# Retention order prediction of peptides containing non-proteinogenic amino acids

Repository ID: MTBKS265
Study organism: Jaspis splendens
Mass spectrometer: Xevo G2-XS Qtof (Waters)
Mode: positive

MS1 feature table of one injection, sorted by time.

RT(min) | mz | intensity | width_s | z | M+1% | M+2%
4.48 | 128.952 | 2.9e2 | 2 | - | - | -
4.48 | 186.955 | 5.2e2 | 3 | - | - | -
4.49 | 98.514 | 3.2e2 | 1 | - | - | -
4.50 | 96.966 | 2.7e2 | 1 | - | - | -
4.50 | 273.045 | 3.1e2 | 1 | - | - | -
4.50 | 319.034 | 3.7e2 | 1 | - | - | -
4.51 | 145.928 | 3.3e2 | 1 | - | - | -
4.51 | 186.962 | 4.6e2 | 1 | - | - | -
4.51 | 319.047 | 2.9e2 | 1 | - | - | -
4.52 | 96.963 | 4.7e2 | 1 | - | - | -
4.52 | 89.507 | 3.2e2 | 1 | - | - | -
4.52 | 128.948 | 3.2e2 | 0 | - | - | -
4.52 | 130.966 | 3.1e2 | 3 | - | - | -
4.52 | 141.957 | 4.0e2 | 3 | - | - | -
4.53 | 116.106 | 3.3e2 | 1 | - | - | -
4.53 | 113.960 | 3.0e2 | 1 | - | - | -
4.54 | 433.111 | 5.8e2 | 1 | 1 | 45 | -
4.54 | 141.091 | 3.4e2 | 1 | - | - | -
4.54 | 113.964 | 3.8e2 | 2 | - | - | -
4.55 | 128.955 | 2.8e2 | 1 | - | - | -
4.55 | 116.109 | 2.8e2 | 2 | - | - | -
4.55 | 90.507 | 3.0e2 | 1 | - | - | -
4.56 | 96.963 | 4.3e2 | 3 | - | - | -
4.56 | 319.044 | 3.6e2 | 2 | - | - | -
4.56 | 186.959 | 4.0e2 | 2 | - | - | -
4.56 | 433.110 | 4.0e2 | 1 | - | - | -
4.57 | 128.950 | 3.0e2 | 2 | - | - | -
4.57 | 149.044 | 4.4e2 | 1 | - | - | -
4.59 | 319.047 | 4.7e2 | 2 | - | - | -
4.59 | 96.961 | 4.3e2 | 3 | - | - | -
4.59 | 116.105 | 3.0e2 | 2 | - | - | -
4.60 | 433.116 | 4.7e2 | 1 | 1 | 41 | -
4.61 | 96.965 | 3.0e2 | 1 | - | - | -
4.61 | 102.092 | 2.8e2 | 1 | - | - | -
4.62 | 128.950 | 3.0e2 | 3 | - | - | -
4.62 | 141.959 | 5.6e2 | 1 | - | - | -
4.63 | 186.954 | 4.3e2 | 6 | - | - | -
4.63 | 130.967 | 4.0e2 | 1 | - | - | -
4.63 | 319.046 | 4.6e2 | 1 | - | - | -
4.63 | 96.958 | 4.5e2 | 1 | - | - | -
4.64 | 273.040 | 3.9e2 | 2 | - | - | -
4.65 | 186.957 | 4.8e2 | 2 | - | - | -
4.65 | 433.113 | 3.2e2 | 2 | - | - | -
4.66 | 319.039 | 2.7e2 | 1 | - | - | -
4.67 | 102.095 | 2.9e2 | 1 | - | - | -
4.67 | 116.108 | 4.6e2 | 0 | - | - | -
4.67 | 89.503 | 3.2e2 | 1 | - | - | -
4.68 | 186.954 | 4.7e2 | 3 | - | - | -
4.68 | 89.508 | 2.8e2 | 1 | - | - | -
4.68 | 273.040 | 2.7e2 | 2 | 1 | 25 | -
4.71 | 206.034 | 3.6e2 | 1 | - | - | -
4.71 | 161.072 | 5.9e2 | 1 | - | - | -
4.71 | 133.064 | 3.7e2 | 3 | - | - | -
4.71 | 137.512 | 5.2e2 | 1 | - | - | -
4.71 | 355.114 | 2.8e2 | 2 | - | - | -
4.72 | 158.023 | 5.7e2 | 2 | - | - | -
4.72 | 206.029 | 2.9e2 | 1 | - | - | -
4.72 | 96.967 | 2.6e2 | 1 | - | - | -
4.72 | 221.086 | 3.0e2 | 1 | - | - | -
4.72 | 141.958 | 6.3e2 | 5 | - | - | -
4.72 | 178.062 | 5.9e2 | 4 | - | - | -
4.73 | 202.059 | 2.8e2 | 1 | - | - | -
4.74 | 178.057 | 4.6e2 | 1 | - | - | -
4.74 | 137.512 | 3.9e2 | 1 | - | - | -
4.74 | 96.961 | 3.9e2 | 2 | - | - | -
4.74 | 130.964 | 2.9e2 | 1 | - | - | -
4.74 | 158.021 | 3.9e2 | 1 | - | - | -
4.74 | 137.521 | 2.6e2 | 1 | - | - | -
4.74 | 141.955 | 3.8e2 | 2 | - | - | -
4.74 | 98.512 | 3.1e2 | 0 | - | - | -
4.74 | 137.508 | 2.9e2 | 1 | - | - | -
4.75 | 141.963 | 2.8e2 | 1 | - | - | -
4.75 | 221.087 | 3.1e2 | 1 | - | - | -
4.75 | 130.968 | 2.8e2 | 1 | - | - | -
4.75 | 113.966 | 2.6e2 | 1 | - | - | -
4.76 | 113.970 | 3.3e2 | 1 | - | - | -
4.76 | 319.046 | 2.7e2 | 1 | - | - | -
4.77 | 130.969 | 3.0e2 | 1 | - | - | -
4.77 | 116.107 | 2.9e2 | 4 | - | - | -
4.77 | 433.111 | 4.8e2 | 1 | - | - | -
4.77 | 141.959 | 3.6e2 | 3 | 1 | 17 | -
4.78 | 319.049 | 4.5e2 | 1 | - | - | -
4.78 | 130.964 | 2.7e2 | 1 | - | - | -
4.79 | 113.963 | 2.6e2 | 3 | - | - | -
4.79 | 153.053 | 6.2e2 | 2 | - | - | -
4.79 | 319.044 | 2.7e2 | 1 | - | - | -
4.81 | 130.964 | 2.7e2 | 3 | - | - | -
4.81 | 128.951 | 2.7e2 | 1 | - | - | -
4.81 | 96.961 | 4.2e2 | 1 | - | - | -
4.81 | 116.110 | 2.6e2 | 1 | - | - | -
4.81 | 128.948 | 3.2e2 | 3 | - | - | -
4.81 | 186.956 | 4.5e2 | 2 | - | - | -
4.81 | 111.019 | 2.9e2 | 1 | - | - | -
4.82 | 141.958 | 6.3e2 | 1 | - | - | -
4.82 | 113.966 | 3.5e2 | 1 | - | - | -
4.82 | 186.222 | 2.7e2 | 1 | - | - | -
4.82 | 113.962 | 3.8e2 | 1 | - | - | -
4.83 | 186.953 | 2.8e2 | 2 | - | - | -
4.84 | 116.105 | 3.3e2 | 1 | - | - | -
4.84 | 128.949 | 2.9e2 | 2 | - | - | -
